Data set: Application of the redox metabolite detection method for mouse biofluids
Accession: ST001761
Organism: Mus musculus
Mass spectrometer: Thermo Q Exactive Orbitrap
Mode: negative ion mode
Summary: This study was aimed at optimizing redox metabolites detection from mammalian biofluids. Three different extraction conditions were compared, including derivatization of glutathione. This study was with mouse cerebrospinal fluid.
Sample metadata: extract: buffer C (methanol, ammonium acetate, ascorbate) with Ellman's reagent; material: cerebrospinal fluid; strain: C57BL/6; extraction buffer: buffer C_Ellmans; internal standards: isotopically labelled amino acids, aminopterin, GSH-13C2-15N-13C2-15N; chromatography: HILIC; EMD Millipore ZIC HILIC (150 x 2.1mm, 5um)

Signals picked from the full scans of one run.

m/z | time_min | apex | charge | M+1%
90.971 | 15.49 | 2.5e5 | - | -
96.977 | 15.49 | 7.4e4 | - | -
363.977 | 15.54 | 1.2e5 | 1 | 16
396.970 | 15.55 | 5.4e4 | - | -
135.030 | 15.57 | 4.1e5 | - | -
115.076 | 15.57 | 3.0e5 | - | -
91.022 | 15.60 | 8.1e5 | - | -
121.030 | 15.60 | 2.7e5 | - | -
101.024 | 15.75 | 1.2e5 | - | -
135.971 | 15.77 | 5.3e5 | - | -
94.993 | 15.92 | 2.0e5 | - | -
425.972 | 16.02 | 7.9e4 | - | -
115.077 | 16.07 | 2.6e5 | - | -
147.030 | 16.07 | 2.5e5 | 1 | 6
228.993 | 16.10 | 2.2e5 | - | -
135.971 | 16.12 | 4.5e5 | - | -
96.978 | 16.15 | 6.9e4 | - | -
401.960 | 16.15 | 5.7e4 | - | -
91.022 | 16.20 | 8.2e5 | - | -
89.025 | 16.20 | 3.3e5 | 1 | 4
121.030 | 16.22 | 2.7e5 | - | -
166.054 | 16.32 | 6.5e4 | - | -
96.978 | 16.42 | 6.3e4 | - | -
135.030 | 16.53 | 3.8e5 | - | -
110.025 | 16.53 | 2.2e5 | - | -
257.982 | 16.55 | 8.6e5 | - | -
259.984 | 16.55 | 4.3e5 | - | -
169.992 | 16.55 | 4.1e5 | - | -
364.991 | 16.55 | 3.6e5 | 1 | 14
152.989 | 16.55 | 2.2e5 | - | -
591.945 | 16.55 | 2.0e5 | - | -
426.938 | 16.55 | 1.9e5 | - | -
416.948 | 16.55 | 1.9e5 | - | -
276.987 | 16.55 | 1.1e5 | - | -
410.960 | 16.55 | 1.1e5 | 1 | 13
362.994 | 16.55 | 6.1e4 | - | -
98.743 | 16.55 | 5.5e4 | - | -
89.024 | 16.58 | 3.3e5 | - | -
135.971 | 16.65 | 3.8e5 | - | -
91.022 | 16.70 | 7.5e5 | - | -
135.971 | 16.78 | 4.1e5 | - | -
303.975 | 16.78 | 2.4e5 | 1 | 17
138.020 | 16.80 | 1.5e5 | - | -
438.929 | 16.80 | 7.9e4 | 1 | 20
258.977 | 16.80 | 7.1e4 | - | -
94.993 | 16.83 | 2.8e5 | - | -
257.969 | 16.83 | 6.8e4 | - | -
394.987 | 16.83 | 5.7e4 | - | -
91.022 | 16.85 | 7.0e5 | 1 | 3
89.025 | 16.85 | 3.2e5 | 1 | 4
372.958 | 16.85 | 8.3e4 | - | -
350.976 | 16.88 | 5.7e5 | 1 | 14
121.030 | 16.88 | 2.8e5 | - | -
135.971 | 16.95 | 4.1e5 | 1 | 3
394.981 | 16.95 | 9.7e4 | - | -
96.978 | 16.95 | 7.9e4 | - | -
394.987 | 16.95 | 6.6e4 | - | -
198.990 | 17.00 | 1.3e5 | - | -
199.983 | 17.00 | 8.2e4 | - | -
135.971 | 17.08 | 3.6e5 | - | -
229.977 | 17.10 | 2.1e5 | 1 | 9
426.955 | 17.13 | 7.6e4 | - | -
135.971 | 17.15 | 3.3e5 | - | -
115.077 | 17.18 | 3.0e5 | - | -
135.030 | 17.20 | 3.5e5 | - | -
128.035 | 17.20 | 2.3e5 | - | -
129.019 | 17.28 | 2.6e5 | - | -
328.925 | 17.28 | 1.7e5 | - | -
365.993 | 17.28 | 1.6e5 | - | -
96.977 | 17.36 | 6.7e4 | - | -
363.977 | 17.38 | 5.5e4 | 1 | 21
426.938 | 17.40 | 8.8e4 | - | -
257.982 | 17.41 | 1.6e5 | 1 | 18
364.992 | 17.41 | 9.8e4 | - | -
94.993 | 17.43 | 3.1e5 | - | -
147.030 | 17.43 | 2.3e5 | - | -
91.022 | 17.46 | 7.3e5 | - | -
143.108 | 17.46 | 4.9e5 | - | -
135.030 | 17.46 | 4.0e5 | - | -
89.024 | 17.46 | 3.3e5 | - | -
110.025 | 17.46 | 2.4e5 | - | -
99.009 | 17.46 | 1.3e5 | - | -
117.019 | 17.48 | 1.9e5 | - | -
115.077 | 17.58 | 2.8e5 | - | -
426.938 | 17.63 | 7.4e4 | 1 | 19
135.971 | 17.66 | 4.1e5 | - | -
314.886 | 17.71 | 8.4e4 | - | -
156.909 | 17.73 | 7.2e4 | - | -
121.030 | 17.86 | 2.4e5 | - | -
96.978 | 17.86 | 5.7e4 | - | -
135.030 | 17.88 | 3.6e5 | - | -
91.022 | 17.91 | 7.0e5 | - | -
89.025 | 17.91 | 2.9e5 | - | -
172.970 | 17.91 | 1.3e5 | - | -
135.971 | 17.98 | 4.1e5 | - | -
154.948 | 17.98 | 1.3e5 | - | -
406.903 | 17.98 | 8.8e4 | - | -
237.125 | 17.98 | 8.6e4 | - | -
89.024 | 18.01 | 2.8e5 | - | -
96.977 | 18.01 | 7.0e4 | - | -
250.948 | 18.03 | 1.9e5 | - | -
354.879 | 18.08 | 5.8e4 | - | -
94.993 | 18.11 | 3.2e5 | - | -
115.076 | 18.11 | 2.9e5 | - | -
135.971 | 18.18 | 3.4e5 | - | -
91.022 | 18.21 | 6.6e5 | - | -
254.919 | 18.31 | 1.2e5 | - | -
91.022 | 18.34 | 7.2e5 | - | -
89.024 | 18.34 | 2.7e5 | - | -
94.993 | 18.36 | 3.6e5 | - | -
121.030 | 18.36 | 2.4e5 | - | -
147.030 | 18.39 | 2.1e5 | - | -
166.054 | 18.39 | 6.2e4 | - | -
89.025 | 18.41 | 2.8e5 | - | -
332.063 | 18.43 | 6.2e4 | - | -
257.982 | 18.44 | 1.2e6 | 1 | 13
364.991 | 18.44 | 5.2e5 | 1 | 14
169.992 | 18.44 | 5.0e5 | - | -
426.938 | 18.44 | 4.7e5 | - | -
259.985 | 18.44 | 3.6e5 | - | -
152.989 | 18.44 | 2.8e5 | - | -
115.077 | 18.44 | 2.6e5 | - | -
260.993 | 18.44 | 2.3e5 | - | -
90.971 | 18.44 | 2.1e5 | - | -
393.982 | 18.44 | 1.9e5 | - | -
416.947 | 18.44 | 1.7e5 | 1 | 20
138.986 | 18.44 | 1.7e5 | - | -
138.020 | 18.44 | 1.7e5 | - | -
229.987 | 18.44 | 1.5e5 | - | -
321.985 | 18.44 | 1.3e5 | - | -
276.987 | 18.44 | 1.2e5 | - | -
362.993 | 18.44 | 1.1e5 | - | -
350.976 | 18.44 | 9.4e4 | - | -
275.013 | 18.44 | 7.9e4 | - | -
199.983 | 18.44 | 6.3e4 | - | -
96.978 | 18.46 | 6.6e4 | - | -
396.971 | 18.51 | 5.8e4 | - | -
154.948 | 18.54 | 9.0e4 | - | -
194.906 | 18.54 | 7.6e4 | - | -
135.030 | 18.56 | 3.4e5 | 1 | 5
89.024 | 18.59 | 3.0e5 | - | -
80.965 | 18.59 | 1.6e5 | - | -
91.022 | 18.61 | 6.5e5 | - | -
100.986 | 18.61 | 2.2e5 | - | -
154.960 | 18.64 | 1.0e5 | - | -
94.993 | 18.71 | 3.6e5 | - | -
100.986 | 18.71 | 2.3e5 | - | -
117.019 | 18.74 | 1.8e5 | - | -
376.861 | 18.74 | 5.5e4 | - | -
94.993 | 18.89 | 3.8e5 | - | -
194.952 | 18.91 | 8.4e4 | - | -
135.971 | 18.96 | 2.9e5 | - | -
262.908 | 18.96 | 8.7e4 | - | -
116.929 | 18.99 | 8.2e4 | - | -
328.879 | 19.03 | 7.3e4 | - | -
434.843 | 19.06 | 6.7e4 | - | -
394.852 | 19.06 | 6.5e4 | - | -
94.993 | 19.09 | 3.6e5 | - | -
213.982 | 19.09 | 9.9e4 | - | -
344.878 | 19.12 | 1.1e5 | - | -
364.874 | 19.12 | 7.6e4 | - | -
291.895 | 19.14 | 6.9e4 | - | -
417.856 | 19.14 | 5.7e4 | - | -
311.892 | 19.14 | 5.6e4 | - | -
143.108 | 19.17 | 4.4e5 | - | -
115.077 | 19.17 | 2.8e5 | - | -
397.860 | 19.17 | 6.5e4 | - | -
91.022 | 19.19 | 7.1e5 | - | -
117.019 | 19.19 | 1.9e5 | - | -
94.993 | 19.22 | 3.2e5 | - | -
89.025 | 19.22 | 3.1e5 | - | -
110.025 | 19.22 | 2.0e5 | - | -
439.863 | 19.22 | 5.6e4 | - | -
91.022 | 19.32 | 7.1e5 | - | -
143.108 | 19.32 | 4.4e5 | - | -
144.976 | 19.32 | 3.6e5 | - | -
394.966 | 19.34 | 5.9e5 | - | -
115.077 | 19.34 | 2.6e5 | 1 | 9
306.986 | 19.34 | 8.0e4 | - | -
219.969 | 19.34 | 7.7e4 | - | -
416.948 | 19.34 | 7.3e4 | - | -
456.940 | 19.34 | 6.6e4 | - | -
96.988 | 19.37 | 2.6e5 | - | -
102.990 | 19.37 | 6.1e4 | - | -
613.301 | 19.39 | 7.4e4 | - | -
825.065 | 19.39 | 5.5e4 | - | -
979.348 | 19.39 | 5.4e4 | - | -
791.745 | 19.42 | 3.2e5 | - | -
162.957 | 19.42 | 2.9e5 | - | -
873.384 | 19.42 | 1.8e5 | - | -
100.989 | 19.42 | 1.1e5 | - | -
983.678 | 19.42 | 1.1e5 | - | -
228.942 | 19.42 | 9.6e4 | - | -
931.698 | 19.42 | 6.5e4 | - | -
121.030 | 19.44 | 2.4e5 | - | -
99.009 | 19.44 | 1.0e5 | - | -
732.096 | 19.44 | 1.0e5 | - | -
719.267 | 19.44 | 7.3e4 | - | -
895.708 | 19.47 | 5.8e4 | - | -
166.958 | 19.49 | 9.4e5 | - | -
144.976 | 19.49 | 5.6e5 | - | -
96.988 | 19.49 | 3.8e5 | - | -
410.961 | 19.49 | 1.8e5 | - | -
200.958 | 19.49 | 8.4e4 | - | -
368.885 | 19.49 | 6.9e4 | - | -
348.889 | 19.49 | 6.7e4 | - | -
232.925 | 19.49 | 6.7e4 | - | -
860.388 | 19.49 | 6.1e4 | - | -
246.955 | 19.49 | 6.0e4 | - | -
266.929 | 19.51 | 8.6e4 | - | -
789.409 | 19.52 | 1.5e5 | - | -
124.972 | 19.52 | 6.2e4 | - | -
453.851 | 19.54 | 1.1e5 | - | -
135.030 | 19.54 | 3.4e5 | - | -
229.935 | 19.54 | 2.3e5 | - | -
272.922 | 19.54 | 2.2e5 | - | -
80.965 | 19.54 | 1.5e5 | - | -
652.792 | 19.54 | 1.3e5 | - | -
99.009 | 19.54 | 1.1e5 | - | -
526.829 | 19.54 | 7.9e4 | - | -
145.984 | 19.54 | 7.4e4 | - | -
162.953 | 19.54 | 6.9e4 | - | -
256.927 | 19.54 | 5.9e4 | - | -
898.211 | 19.54 | 5.4e4 | - | -
143.108 | 19.57 | 4.5e5 | - | -
115.077 | 19.57 | 3.2e5 | - | -
230.936 | 19.57 | 1.4e5 | - | -
895.374 | 19.57 | 1.4e5 | - | -
825.733 | 19.57 | 9.8e4 | - | -
202.953 | 19.57 | 8.0e4 | - | -
666.283 | 19.57 | 7.6e4 | 2 | 80
188.930 | 19.57 | 5.5e4 | - | -
802.740 | 19.59 | 1.6e5 | - | -
246.943 | 19.59 | 1.2e5 | - | -
91.022 | 19.62 | 8.0e5 | - | -
685.779 | 19.62 | 3.8e5 | - | -
877.714 | 19.62 | 2.2e5 | - | -
825.232 | 19.62 | 6.5e4 | - | -
313.918 | 19.62 | 5.8e4 | - | -
738.761 | 19.64 | 3.3e5 | - | -
771.749 | 19.64 | 3.3e5 | 1 | 17
844.729 | 19.64 | 2.5e5 | 1 | 20
401.872 | 19.64 | 2.4e5 | 1 | 34
110.025 | 19.64 | 2.1e5 | - | -
908.707 | 19.64 | 1.9e5 | - | -
579.812 | 19.64 | 1.6e5 | 1 | 16
93.035 | 19.64 | 1.3e5 | - | -
401.371 | 19.64 | 1.3e5 | - | -
767.419 | 19.64 | 1.1e5 | - | -
789.744 | 19.64 | 8.9e4 | - | -
314.900 | 19.64 | 8.7e4 | - | -
253.927 | 19.64 | 8.0e4 | - | -
188.931 | 19.64 | 7.9e4 | - | -
122.963 | 19.64 | 7.5e4 | - | -
190.955 | 19.64 | 7.2e4 | - | -
162.954 | 19.64 | 6.8e4 | - | -
739.263 | 19.64 | 6.1e4 | - | -
873.718 | 19.64 | 6.1e4 | - | -
228.948 | 19.64 | 5.7e4 | - | -
372.894 | 19.66 | 5.6e4 | - | -
268.925 | 19.67 | 1.1e6 | 1 | 3
506.833 | 19.67 | 9.1e5 | 1 | 8
546.825 | 19.67 | 6.3e5 | - | -
930.695 | 19.67 | 4.6e5 | - | -
121.030 | 19.67 | 2.5e5 | - | -
368.385 | 19.67 | 1.3e5 | - | -
187.956 | 19.67 | 1.0e5 | - | -
484.851 | 19.67 | 8.0e4 | - | -
970.689 | 19.67 | 7.2e4 | - | -
228.942 | 19.67 | 6.6e4 | - | -
96.988 | 19.69 | 4.8e5 | - | -
80.012 | 19.69 | 2.0e5 | - | -
683.444 | 19.69 | 9.0e4 | - | -
293.920 | 19.69 | 7.4e4 | - | -
204.971 | 19.69 | 7.4e4 | - | -
76.970 | 19.72 | 1.5e5 | - | -
171.961 | 19.72 | 1.2e5 | - | -
100.002 | 19.72 | 8.7e4 | - | -
441.865 | 19.72 | 8.5e4 | - | -
686.281 | 19.72 | 6.7e4 | - | -
237.932 | 19.72 | 5.9e4 | - | -
359.892 | 19.74 | 5.4e4 | - | -
897.709 | 19.74 | 2.3e5 | 1 | 25
838.063 | 19.74 | 1.6e5 | - | -
758.760 | 19.74 | 9.9e4 | - | -
944.028 | 19.74 | 9.8e4 | - | -
277.925 | 19.74 | 9.3e4 | - | -
772.251 | 19.74 | 6.8e4 | - | -
228.944 | 19.74 | 6.6e4 | - | -
612.800 | 19.77 | 1.1e6 | 1 | 9
824.730 | 19.77 | 8.6e5 | - | -
91.022 | 19.77 | 7.5e5 | - | -
718.765 | 19.77 | 6.1e5 | - | -
143.108 | 19.77 | 4.4e5 | - | -
665.781 | 19.77 | 4.3e5 | - | -
632.796 | 19.77 | 4.2e5 | - | -
559.816 | 19.77 | 3.1e5 | - | -
257.982 | 19.77 | 2.2e5 | - | -
219.969 | 19.77 | 2.2e5 | - | -
416.949 | 19.77 | 2.0e5 | - | -
456.941 | 19.77 | 2.0e5 | - | -
860.053 | 19.77 | 1.9e5 | - | -
306.986 | 19.77 | 1.8e5 | - | -
950.693 | 19.77 | 1.3e5 | - | -
348.388 | 19.77 | 1.2e5 | - | -
235.964 | 19.77 | 9.5e4 | - | -
864.725 | 19.77 | 8.9e4 | - | -
613.302 | 19.77 | 7.8e4 | - | -
306.922 | 19.77 | 6.7e4 | - | -
803.075 | 19.77 | 6.5e4 | - | -
343.968 | 19.77 | 6.2e4 | - | -
909.039 | 19.77 | 6.0e4 | - | -
696.775 | 19.77 | 5.9e4 | - | -
480.854 | 19.77 | 5.5e4 | - | -
754.088 | 19.79 | 1.2e5 | - | -
878.216 | 19.79 | 6.9e4 | - | -
838.398 | 19.79 | 5.9e4 | - | -
845.231 | 19.84 | 8.5e4 | - | -
792.247 | 19.84 | 7.0e4 | - | -
91.022 | 19.87 | 7.7e5 | - | -
144.976 | 19.87 | 4.2e5 | - | -
93.035 | 19.87 | 1.2e5 | - | -
966.018 | 19.87 | 8.2e4 | - | -
633.298 | 19.87 | 7.9e4 | - | -
134.986 | 19.87 | 7.0e4 | - | -
719.768 | 19.87 | 6.2e4 | - | -
153.997 | 20.00 | 4.8e5 | - | -
257.982 | 20.00 | 2.6e5 | - | -
416.949 | 20.00 | 2.5e5 | - | -
306.986 | 20.00 | 2.2e5 | - | -
219.969 | 20.00 | 1.6e5 | - | -
456.941 | 20.00 | 1.6e5 | - | -
227.967 | 20.00 | 1.1e5 | - | -
343.969 | 20.00 | 1.0e5 | - | -
235.964 | 20.00 | 9.3e4 | - | -
152.989 | 20.00 | 7.9e4 | - | -
120.972 | 20.02 | 1.3e5 | - | -
94.993 | 20.05 | 3.4e5 | - | -
620.786 | 20.05 | 6.3e4 | 2 | 37
746.748 | 20.05 | 6.2e4 | - | -
673.770 | 20.07 | 6.2e4 | - | -
408.855 | 20.07 | 1.6e5 | - | -
946.672 | 20.07 | 6.5e4 | - | -
375.870 | 20.10 | 9.6e4 | - | -
840.705 | 20.10 | 9.0e4 | - | -
640.782 | 20.10 | 6.4e4 | 1 | 28
116.960 | 20.12 | 2.4e5 | - | -
355.873 | 20.12 | 1.3e5 | 1 | 9
734.738 | 20.12 | 8.9e4 | - | -
562.800 | 20.14 | 7.9e4 | - | -
416.843 | 20.15 | 2.7e5 | - | -
456.835 | 20.15 | 1.4e5 | - | -
522.806 | 20.15 | 1.0e5 | - | -
628.773 | 20.17 | 1.0e5 | - | -
416.948 | 20.17 | 8.0e4 | - | -
116.929 | 20.17 | 7.7e4 | - | -
122.968 | 20.20 | 3.9e5 | - | -
310.878 | 20.20 | 2.3e5 | - | -
116.960 | 20.22 | 4.0e5 | - | -
350.871 | 20.22 | 2.2e5 | 1 | 3
538.780 | 20.22 | 6.8e4 | - | -
472.809 | 20.25 | 7.5e4 | - | -
116.960 | 20.30 | 6.3e5 | - | -
432.816 | 20.30 | 1.2e5 | - | -
94.993 | 20.32 | 3.6e5 | - | -
366.845 | 20.32 | 1.3e5 | - | -
91.022 | 20.35 | 7.2e5 | - | -
326.852 | 20.35 | 1.7e5 | - | -
138.942 | 20.35 | 1.6e5 | - | -
90.971 | 20.35 | 1.4e5 | - | -
200.942 | 20.35 | 5.5e4 | - | -
135.030 | 20.37 | 2.8e5 | - | -
115.077 | 20.37 | 2.6e5 | - | -
182.932 | 20.37 | 5.5e4 | - | -
72.970 | 20.40 | 1.8e5 | - | -
382.819 | 20.40 | 1.0e5 | - | -
448.790 | 20.40 | 7.4e4 | - | -
143.108 | 20.42 | 4.4e5 | - | -
257.982 | 20.42 | 2.1e5 | - | -
117.019 | 20.42 | 1.6e5 | - | -
416.948 | 20.42 | 7.6e4 | - | -
166.054 | 20.42 | 7.2e4 | - | -
396.971 | 20.42 | 6.3e4 | - | -
259.985 | 20.42 | 6.2e4 | - | -
260.880 | 20.45 | 2.1e5 | - | -
118.958 | 20.45 | 6.5e4 | - | -
89.025 | 20.50 | 2.8e5 | - | -
80.965 | 20.50 | 1.3e5 | - | -
464.765 | 20.50 | 5.4e4 | - | -
306.986 | 20.52 | 3.7e5 | 1 | 12
432.922 | 20.52 | 2.0e5 | - | -
138.942 | 20.52 | 1.6e5 | - | -
342.827 | 20.52 | 1.1e5 | - | -
116.960 | 20.55 | 8.0e5 | - | -
94.993 | 20.55 | 3.5e5 | - | -
220.888 | 20.55 | 3.5e5 | - | -
72.970 | 20.55 | 2.1e5 | - | -
236.862 | 20.55 | 1.4e5 | - | -
222.886 | 20.55 | 6.0e4 | - | -
398.793 | 20.57 | 6.5e4 | - | -
